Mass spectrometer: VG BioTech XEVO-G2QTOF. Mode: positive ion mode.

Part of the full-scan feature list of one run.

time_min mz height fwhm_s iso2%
2.84 114.090 2.3e2 2 -
2.84 327.107 2.3e2 3 -
2.84 356.110 2.0e2 5 -
2.84 341.082 1.2e2 2 -
2.85 231.171 3.0e2 3 -
2.85 130.008 2.8e2 2 -
2.85 341.087 2.2e2 4 -
2.85 202.953 2.0e2 9 -
2.85 127.078 1.4e2 3 -
2.86 186.957 2.7e2 5 -
2.86 110.019 2.6e2 9 -
2.86 182.986 2.2e2 11 -
2.86 137.058 1.9e2 3 -
2.86 354.085 1.8e2 6 -
2.86 102.013 1.6e2 10 -
2.86 158.080 1.5e2 3 -
2.86 112.015 1.2e2 2 -
2.87 393.063 3.5e2 3 -
2.87 141.956 2.1e2 8 -
2.88 154.986 2.1e2 6 -
2.88 283.176 1.5e2 2 -
2.88 177.055 1.3e2 6 -
2.89 355.108 2.6e2 5 -
2.92 465.101 2.9e2 4 -
2.92 515.120 1.9e2 4 -
2.92 517.129 1.5e2 6 -
2.92 112.018 1.4e2 6 -
2.93 691.187 3.0e2 2 -
2.93 627.142 1.9e2 4 -
2.93 811.175 1.8e2 2 -
2.94 627.164 3.1e2 5 -
2.94 611.166 2.0e2 2 -
2.94 517.148 1.3e2 4 -
2.95 628.150 1.4e2 2 -
2.95 707.178 1.2e2 7 -
2.96 188.072 1.8e2 4 -
2.96 186.954 2.7e2 7 -
2.96 190.085 1.9e2 5 -
2.97 199.986 1.7e2 6 -
2.97 393.064 1.6e2 2 -
2.98 169.975 4.0e2 7 -
2.98 112.019 2.0e2 2 -
2.99 128.949 3.2e2 7 -
2.99 180.098 2.7e2 2 -
2.99 165.090 1.5e2 2 -
3.00 180.103 2.0e2 2 -
3.00 691.190 1.6e2 3 -
3.00 154.994 1.7e2 2 -
3.01 147.930 2.0e2 2 -
3.01 172.075 1.7e2 5 -
3.01 143.036 1.2e2 3 -
3.01 128.951 3.0e2 4 -
3.01 202.950 2.6e2 4 -
3.01 181.051 2.5e2 3 -
3.01 182.985 1.8e2 6 -
3.01 141.957 1.7e2 2 -
3.01 154.989 1.5e2 8 -
3.01 130.051 1.3e2 2 -
3.02 130.005 2.4e2 3 -
3.02 353.084 2.2e2 2 -
3.02 325.065 1.4e2 6 -
3.03 130.159 2.8e2 4 -
3.03 795.162 2.4e2 3 -
3.03 405.128 2.2e2 4 -
3.03 319.148 2.1e2 3 -
3.03 143.039 1.4e2 5 -
3.03 377.076 1.3e2 4 -
3.04 339.104 3.7e2 3 -
3.04 377.060 3.1e2 5 -
3.04 795.189 1.7e2 4 -
3.04 153.127 1.4e2 8 -
3.09 166.085 1.9e2 3 -
3.09 381.052 1.8e2 5 -
3.09 395.049 1.8e2 5 -
3.09 377.082 1.7e2 2 -
3.09 400.160 1.4e2 4 -
3.10 181.086 2.2e2 5 -
3.10 190.053 2.1e2 2 -
3.10 172.075 1.2e2 5 -
3.11 190.956 1.8e2 2 -
3.11 454.017 1.8e2 2 -
3.12 356.099 4.0e2 5 -
3.12 102.013 1.7e2 10 -
3.12 190.084 2.3e2 4 -
3.12 380.020 2.2e2 3 -
3.13 141.960 2.3e2 9 -
3.13 354.083 1.6e2 5 -
3.13 354.107 1.5e2 3 -
3.13 112.018 1.3e2 3 -
3.14 131.069 3.2e2 3 -
3.14 308.095 1.6e2 13 -
3.14 419.129 1.5e2 3 -
3.15 449.126 2.6e2 4 -
3.15 595.159 2.4e2 6 -
3.15 795.186 2.3e2 3 -
3.15 613.164 1.8e2 2 -
3.15 113.964 1.3e2 11 -
3.15 498.010 1.2e2 8 -
3.16 154.992 1.4e2 6 -
3.16 145.048 1.4e2 5 -
3.18 319.116 3.1e2 4 -
3.18 393.053 1.7e2 5 -
3.21 145.029 3.2e2 6 -
3.21 130.005 1.5e2 4 -
3.22 319.135 1.4e2 4 -
3.23 414.172 3.8e2 1 -
3.23 759.209 1.8e2 2 -
3.23 186.956 3.5e2 7 -
3.23 791.156 2.2e2 2 -
3.23 130.050 1.4e2 4 -
3.23 186.056 1.4e2 2 -
3.23 183.100 1.2e2 5 -
3.23 411.083 1.2e2 2 -
3.24 709.209 2.0e2 4 -
3.24 368.100 3.0e2 4 -
3.24 182.984 2.7e2 5 -
3.24 213.076 1.8e2 4 -
3.24 463.063 1.5e2 2 -
3.24 149.929 1.4e2 14 -
3.25 245.186 2.1e2 2 -
3.25 141.955 1.5e2 5 -
3.26 448.227 1.8e2 1 -
3.26 167.106 1.4e2 2 -
3.27 409.180 2.3e2 2 -
3.27 111.021 3.5e2 3 -
3.27 757.212 3.5e2 1 -
3.28 295.104 1.7e2 2 -
3.29 395.079 3.4e2 2 -
3.29 154.989 1.8e2 2 -
3.29 371.228 1.7e2 3 -
3.29 325.134 1.6e2 2 -
3.29 371.220 1.4e2 3 -
3.29 517.142 1.2e2 3 -
3.30 128.949 2.9e2 4 -
3.30 143.039 1.7e2 3 -
3.30 178.061 1.2e2 2 -
3.31 182.079 2.4e2 3 -
3.31 402.177 1.3e2 4 -
3.31 396.079 1.3e2 4 -
3.32 182.083 1.5e2 2 -
3.32 171.151 1.2e2 3 -
3.32 186.952 2.3e2 4 -
3.32 127.074 2.2e2 9 -
3.32 141.958 1.8e2 7 -
3.32 183.103 1.5e2 2 -
3.32 147.042 1.2e2 2 -
3.33 207.069 3.5e2 4 -
3.33 391.081 2.9e2 3 -
3.33 225.077 2.6e2 1 -
3.33 202.951 2.4e2 10 -
3.33 112.017 1.9e2 3 -
3.33 171.022 1.7e2 3 -
3.36 291.173 3.6e2 3 -
3.36 171.147 1.9e2 4 -
3.36 199.984 1.3e2 3 -
3.37 175.149 3.8e2 3 -
3.37 127.111 1.2e2 4 -
3.37 102.012 2.0e2 4 -
3.37 149.928 1.4e2 5 -
3.37 89.504 1.2e2 3 -
3.37 171.992 2.8e2 3 -
3.37 175.146 2.6e2 1 -
3.37 143.040 2.5e2 1 -
3.37 157.049 1.2e2 2 -
3.37 377.148 1.2e2 2 -
3.38 195.068 2.0e2 1 -
3.38 393.064 1.8e2 3 -
3.38 153.090 1.4e2 1 -
3.38 169.976 3.8e2 5 -
3.38 197.115 2.4e2 2 -
3.38 154.991 2.0e2 7 -
3.38 171.102 1.5e2 2 -
3.38 111.042 1.2e2 4 -
3.38 173.129 1.7e2 1 -
3.38 113.964 1.6e2 5 -
3.38 171.099 1.3e2 1 -
3.39 308.090 1.4e2 2 -
3.39 393.057 2.4e2 2 -
3.39 433.138 1.2e2 2 -
3.39 167.146 1.2e2 3 -
3.39 191.144 1.8e2 3 -
3.40 227.162 2.2e2 3 -
3.40 179.034 1.6e2 3 -
3.40 147.932 1.5e2 6 -
3.40 169.979 3.6e2 7 -
3.40 130.007 3.4e2 3 -
3.40 427.172 2.6e2 2 -
3.41 186.953 1.9e2 2 -
3.41 181.049 2.6e2 2 -
3.41 111.985 1.4e2 3 -
3.42 130.963 3.8e2 1 -
3.42 199.988 1.5e2 1 -
3.42 202.955 1.2e2 1 -
3.42 164.044 1.3e2 2 -
3.42 143.039 1.3e2 2 -
3.42 130.010 2.2e2 2 -
3.43 154.993 2.1e2 1 -
3.43 182.985 2.0e2 2 -
3.43 110.020 3.7e2 2 -
3.43 208.069 1.5e2 1 -
3.43 149.933 1.3e2 2 -
3.44 147.044 2.3e2 2 -
3.44 113.964 1.7e2 1 -
3.44 186.956 3.6e2 8 -
3.44 404.151 1.5e2 3 -
3.44 167.105 2.0e2 2 -
3.44 430.226 1.5e2 3 -
3.45 182.988 2.2e2 1 -
3.45 453.214 1.3e2 3 -
3.45 240.158 4.0e2 2 -
3.46 102.015 1.6e2 2 -
3.46 757.221 1.3e2 4 -
3.46 183.099 2.7e2 3 -
3.46 182.984 2.1e2 7 -
3.46 415.260 1.8e2 2 -
3.46 149.097 1.6e2 2 -
3.46 440.108 1.3e2 2 -
3.46 202.958 1.3e2 2 -
3.47 387.198 3.2e2 2 -
3.47 154.992 2.3e2 2 -
3.47 451.156 3.6e2 3 -
3.47 949.266 1.8e2 4 -
3.47 421.150 1.3e2 3 -
3.47 165.091 1.3e2 3 -
3.48 189.131 1.7e2 3 -
3.48 357.096 1.7e2 2 -
3.48 415.245 1.6e2 2 -
3.48 425.157 3.9e2 4 -
3.48 149.092 2.1e2 2 -
3.48 161.132 1.8e2 2 -
3.48 163.112 1.5e2 3 -
3.48 330.192 1.3e2 1 -
3.49 432.288 1.5e2 2 -
3.49 137.094 1.2e2 2 -
3.49 128.950 2.6e2 8 -
3.49 225.146 1.4e2 5 -
3.49 159.962 1.2e2 4 -
3.50 189.128 2.2e2 2 -
3.51 215.072 2.9e2 3 -
3.51 202.949 2.3e2 8 -
3.54 147.044 2.3e2 3 -
3.54 199.987 1.6e2 6 -
3.54 197.117 1.5e2 4 -
3.54 130.006 2.7e2 4 -
3.57 127.076 1.9e2 5 -
3.57 357.103 1.4e2 1 -
3.58 240.162 3.6e2 3 -
3.58 181.050 1.2e2 2 -
3.58 177.054 3.2e2 3 -
3.58 154.989 1.8e2 7 -
3.59 143.041 2.0e2 4 -
3.60 153.056 2.1e2 2 -
3.60 181.121 1.2e2 2 -
3.60 184.988 1.2e2 1 -
3.61 143.037 1.4e2 5 -
3.61 149.929 1.2e2 1 -
3.61 459.292 1.2e2 2 -
3.61 153.052 1.6e2 1 -
3.62 159.960 1.8e2 2 -
3.62 111.984 1.5e2 3 -
3.62 184.980 1.5e2 1 -
3.62 199.991 1.4e2 3 -
3.62 127.075 1.2e2 2 -
3.63 141.054 2.4e2 3 -
3.63 236.189 1.9e2 1 -
3.63 511.106 1.9e2 2 -
3.63 348.051 1.3e2 1 -
3.63 112.018 2.6e2 2 -
3.63 171.997 1.6e2 3 -
3.63 356.193 3.1e2 2 -
3.63 361.144 1.6e2 1 -
3.64 129.090 1.4e2 1 -
3.64 130.007 3.7e2 2 -
3.64 143.040 2.1e2 2 -
3.65 117.091 3.3e2 2 -
3.65 186.956 3.3e2 16 -
3.65 224.160 2.7e2 1 -
3.65 199.026 1.3e2 2 -
3.65 384.224 3.7e2 3 -
3.65 177.108 2.6e2 2 -
3.66 443.293 2.9e2 2 -
3.66 154.991 1.9e2 2 -
3.66 177.111 1.9e2 2 -
3.66 343.077 1.9e2 2 -
3.66 443.304 2.9e2 2 -
3.66 102.012 2.0e2 1 -
3.66 211.135 1.2e2 1 -
3.67 102.032 1.8e2 1 -
3.67 153.132 1.4e2 4 -
3.67 188.956 1.2e2 4 -
3.67 128.951 3.4e2 6 -
3.67 184.981 1.4e2 4 -
3.67 110.019 3.3e2 11 -
3.67 293.103 1.7e2 1 -
3.68 181.119 1.2e2 4 -
3.68 199.987 2.1e2 6 -
3.68 202.950 1.4e2 9 -
3.71 202.948 1.9e2 4 -
3.71 172.097 3.2e2 3 -
3.71 113.965 1.6e2 4 -
3.71 149.930 1.4e2 7 -
3.71 111.984 2.2e2 1 -
3.72 128.106 2.8e2 1 -
3.72 141.957 2.2e2 3 -
3.72 171.149 1.2e2 4 -
3.72 171.993 2.8e2 3 -
3.72 183.099 1.2e2 3 -
3.73 209.154 3.1e2 2 -
3.73 143.038 3.0e2 4 -
3.73 167.107 1.7e2 4 -
3.73 434.197 3.4e2 1 -
3.73 112.017 2.5e2 2 -
3.74 110.519 1.7e2 1 -
3.74 130.005 1.6e2 1 -
3.74 191.145 1.5e2 2 -
3.74 625.376 1.5e2 4 -
3.74 199.986 1.4e2 1 -
3.74 129.090 1.3e2 2 -
3.74 89.505 1.2e2 2 -
3.74 934.261 3.7e2 2 -
3.74 503.307 1.2e2 2 -
3.74 184.984 1.2e2 1 -
3.75 143.036 2.7e2 1 -
3.75 182.985 2.3e2 3 -
3.75 625.385 1.4e2 1 -
3.75 933.247 3.4e2 3 -
3.75 141.959 1.3e2 2 -
3.76 934.297 2.0e2 2 -
3.76 259.086 1.6e2 4 -
3.77 97.028 1.8e2 4 -
3.77 541.265 1.2e2 2 -
3.77 417.174 2.0e2 4 -
3.77 145.047 1.3e2 2 -
3.77 233.137 1.2e2 3 -
3.78 434.158 3.7e2 2 -
3.78 259.082 3.0e2 2 -
3.78 217.072 2.2e2 3 -
3.78 133.050 1.6e2 3 -
3.79 934.277 2.4e2 3 -
3.79 223.061 1.6e2 2 -
3.79 263.151 1.9e2 2 -
3.79 235.182 1.8e2 4 -
3.79 226.180 1.7e2 1 -
3.79 241.068 1.7e2 3 -
3.79 141.090 1.3e2 4 -
3.79 259.074 1.2e2 3 -
3.80 145.052 2.2e2 2 -
3.80 163.058 1.8e2 3 -
3.80 199.991 1.3e2 4 -
3.81 197.116 2.2e2 2 -
3.81 129.094 1.2e2 7 -
3.81 347.108 2.6e2 2 -
3.81 362.072 1.4e2 2 -
3.82 182.985 1.7e2 1 -
3.82 181.120 1.2e2 5 -
3.82 154.989 2.5e2 8 -
3.83 163.039 3.3e2 4 -
3.83 963.271 3.0e2 2 -
3.83 112.015 1.7e2 2 -
3.83 199.986 1.5e2 1 -
3.84 112.019 2.2e2 4 -
3.84 567.179 1.6e2 1 -
3.84 149.929 1.4e2 1 -
3.84 143.038 2.1e2 2 -
3.84 183.103 1.6e2 4 -
3.85 153.126 1.4e2 4 -
3.85 110.019 3.3e2 7 -
3.85 169.977 3.2e2 8 -
3.85 308.091 1.5e2 3 -
3.85 567.171 1.4e2 2 -
3.85 225.161 1.2e2 3 -
3.86 112.016 1.6e2 3 -
3.88 648.215 1.4e2 6 -
3.88 202.947 1.4e2 7 -
3.88 135.118 1.3e2 9 -
3.89 202.951 2.2e2 4 -
3.89 433.154 1.7e2 7 -
3.89 325.140 1.6e2 5 -
3.89 343.154 1.5e2 3 -
3.89 649.107 3.1e2 6 -
3.90 345.569 1.7e2 5 -
3.90 1275.238 1.4e2 3 -
3.90 123.080 1.4e2 6 -
3.90 583.218 1.3e2 4 -
3.91 1274.215 1.5e2 3 -
3.91 129.050 1.2e2 3 -
3.91 179.105 1.2e2 9 -
3.91 665.087 1.2e2 3 -
3.92 302.035 1.8e2 4 -
3.92 325.053 1.6e2 4 -
3.93 630.139 2.4e2 2 -
3.93 519.018 1.4e2 6 -
3.94 363.143 3.0e2 4 -
3.94 650.117 2.1e2 4 -
3.95 131.049 1.3e2 4 -
3.95 141.087 1.2e2 6 -
3.96 169.980 2.4e2 3 -
3.97 163.131 2.3e2 2 -
3.98 128.947 2.3e2 2 -
3.99 147.043 1.6e2 3 -
